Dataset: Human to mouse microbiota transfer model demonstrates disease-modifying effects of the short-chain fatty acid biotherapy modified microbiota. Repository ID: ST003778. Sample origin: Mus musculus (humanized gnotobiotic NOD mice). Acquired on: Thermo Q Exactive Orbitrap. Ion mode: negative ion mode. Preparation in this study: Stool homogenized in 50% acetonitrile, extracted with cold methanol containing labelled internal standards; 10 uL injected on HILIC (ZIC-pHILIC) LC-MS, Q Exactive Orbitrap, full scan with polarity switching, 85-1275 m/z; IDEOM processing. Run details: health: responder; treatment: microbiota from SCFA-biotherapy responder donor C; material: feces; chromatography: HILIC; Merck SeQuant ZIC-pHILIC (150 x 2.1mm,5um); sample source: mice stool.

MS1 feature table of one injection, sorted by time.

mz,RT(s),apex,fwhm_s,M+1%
343.163,933,2.3e5,15,-
557.188,934,2.5e6,15,27
419.130,934,2.1e6,21,20
281.125,934,7.9e5,12,-
171.041,934,3.4e5,15,-
264.051,934,3.2e5,16,-
313.721,935,3.0e5,17,-
182.013,936,1.9e6,15,-
366.050,936,3.5e5,20,-
270.121,937,7.9e5,19,15
275.125,937,2.4e5,20,-
334.126,938,4.0e5,16,-
338.088,938,3.2e5,14,-
450.200,938,2.6e5,14,-
257.126,939,9.2e5,16,12
273.145,939,7.8e5,18,-
148.061,939,7.3e5,16,-
471.086,939,5.3e5,17,-
99.009,939,3.9e5,19,-
471.151,939,3.3e5,33,-
303.120,939,2.3e5,24,-
301.152,940,9.8e5,30,-
260.125,941,1.2e6,16,15
207.016,941,7.0e5,15,-
117.006,941,3.1e5,11,-
473.150,941,2.9e5,53,-
167.035,942,9.1e5,17,-
346.056,942,8.8e5,16,-
443.178,942,7.1e5,31,27
329.147,942,3.0e5,18,-
117.035,942,2.5e5,5,-
294.083,943,2.4e6,19,11
95.986,943,1.2e6,21,-
317.147,943,7.4e5,14,-
154.975,943,3.9e5,15,-
129.019,943,1.5e6,18,-
495.170,943,1.2e6,27,24
210.052,943,4.3e5,16,-
223.046,943,2.7e5,27,-
471.587,943,2.5e5,25,-
358.162,944,1.6e6,18,17
433.176,944,7.1e5,35,-
260.089,944,3.5e5,41,-
943.176,944,2.4e5,17,49
132.067,945,2.4e6,15,-
322.114,945,6.9e5,17,-
251.056,945,5.0e5,16,-
271.046,946,2.3e6,16,14
162.077,946,1.5e6,15,-
565.248,946,2.8e5,12,-
154.051,947,5.8e5,17,-
233.078,947,4.6e5,36,-
330.095,947,4.5e5,23,-
434.170,947,3.1e5,26,-
389.124,947,2.6e5,27,-
405.115,949,9.8e5,20,17
305.088,949,9.3e5,19,19
134.047,949,3.8e5,24,-
343.090,949,3.6e5,19,-
365.099,949,2.7e5,17,-
266.089,949,2.3e5,18,-
90.971,950,1.4e6,48,-
230.067,950,4.2e5,21,-
163.040,950,3.4e5,17,-
223.028,950,2.9e5,17,-
181.051,950,2.7e5,16,-
286.067,951,1.2e6,15,-
210.992,951,4.4e5,15,-
369.166,951,3.7e5,16,-
315.131,951,3.5e5,17,-
232.046,951,2.9e5,19,-
639.109,952,6.5e5,16,27
246.073,952,3.1e5,16,-
212.044,953,7.0e5,16,-
204.981,953,3.8e5,67,-
301.104,954,6.2e5,29,-
196.070,954,3.9e5,15,-
390.115,955,2.4e5,16,-
357.104,955,1.1e6,33,15
296.089,955,8.3e5,26,16
537.217,955,5.8e5,12,31
321.131,957,5.8e5,30,-
181.014,958,5.6e5,19,-
349.162,958,5.5e5,41,-
108.042,958,3.4e5,14,-
218.013,959,5.3e5,15,-
160.025,959,2.4e5,18,-
259.141,959,2.3e5,13,-
363.091,960,2.7e5,46,-
313.140,961,6.4e5,27,-
195.030,961,2.4e5,13,-
282.065,963,5.8e5,24,-
265.057,963,3.8e5,16,-
216.135,964,3.9e5,19,-
391.172,964,2.4e5,16,-
259.023,965,3.1e5,21,-
271.104,966,6.3e5,17,-
273.061,966,3.8e5,20,-
281.126,966,3.5e5,14,-
231.135,966,2.7e5,17,-
